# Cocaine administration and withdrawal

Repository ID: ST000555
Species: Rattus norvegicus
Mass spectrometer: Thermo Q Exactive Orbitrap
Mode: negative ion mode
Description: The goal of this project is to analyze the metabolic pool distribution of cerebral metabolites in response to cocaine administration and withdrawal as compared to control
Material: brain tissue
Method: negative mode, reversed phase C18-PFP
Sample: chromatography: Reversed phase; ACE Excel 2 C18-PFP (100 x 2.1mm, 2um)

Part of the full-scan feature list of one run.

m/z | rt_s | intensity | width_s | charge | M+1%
609.3 | 354 | 1.0e4 | 7 | - | -
779.0 | 354 | 9.6e3 | 6 | - | -
911.5 | 354 | 8.9e3 | 9 | - | -
778.3 | 354 | 8.5e3 | 5 | - | -
371.6 | 354 | 8.1e3 | 5 | - | -
354.3 | 354 | 7.4e3 | 3 | - | -
803.0 | 354 | 7.2e3 | 3 | - | -
843.2 | 354 | 7.1e3 | 5 | - | -
628.3 | 354 | 7.0e3 | 3 | - | -
908.9 | 354 | 6.8e3 | 2 | - | -
670.9 | 354 | 6.2e3 | 6 | - | -
957.8 | 355 | 2.6e4 | 5 | 1 | 72
794.2 | 355 | 1.7e4 | 14 | 1 | 55
988.0 | 355 | 1.6e4 | 10 | 1 | 75
766.6 | 355 | 1.6e4 | 7 | 1 | 41
634.9 | 355 | 1.4e4 | 8 | - | -
686.9 | 355 | 1.3e4 | 5 | - | -
679.4 | 355 | 1.2e4 | 11 | - | -
900.7 | 355 | 1.2e4 | 2 | - | -
922.6 | 355 | 1.2e4 | 10 | - | -
898.5 | 355 | 1.1e4 | 3 | - | -
956.3 | 355 | 1.1e4 | 5 | - | -
872.6 | 355 | 1.0e4 | 3 | - | -
965.8 | 355 | 1.0e4 | 7 | 1 | 62
353.5 | 355 | 9.7e3 | 4 | - | -
811.6 | 355 | 9.6e3 | 3 | - | -
775.8 | 355 | 8.6e3 | 4 | - | -
968.7 | 355 | 8.5e3 | 10 | - | -
618.8 | 355 | 8.3e3 | 4 | - | -
467.1 | 355 | 7.2e3 | 4 | - | -
671.9 | 355 | 6.2e3 | 5 | - | -
643.5 | 355 | 6.1e3 | 3 | - | -
999.2 | 355 | 6.0e3 | 3 | - | -
588.6 | 355 | 1.2e4 | 10 | - | -
466.2 | 355 | 1.0e4 | 3 | - | -
954.1 | 355 | 9.8e3 | 5 | 1 | 82
744.6 | 355 | 8.7e3 | 16 | - | -
539.6 | 355 | 8.6e3 | 12 | - | -
846.7 | 355 | 8.0e3 | 3 | - | -
251.1 | 355 | 7.9e3 | 8 | - | -
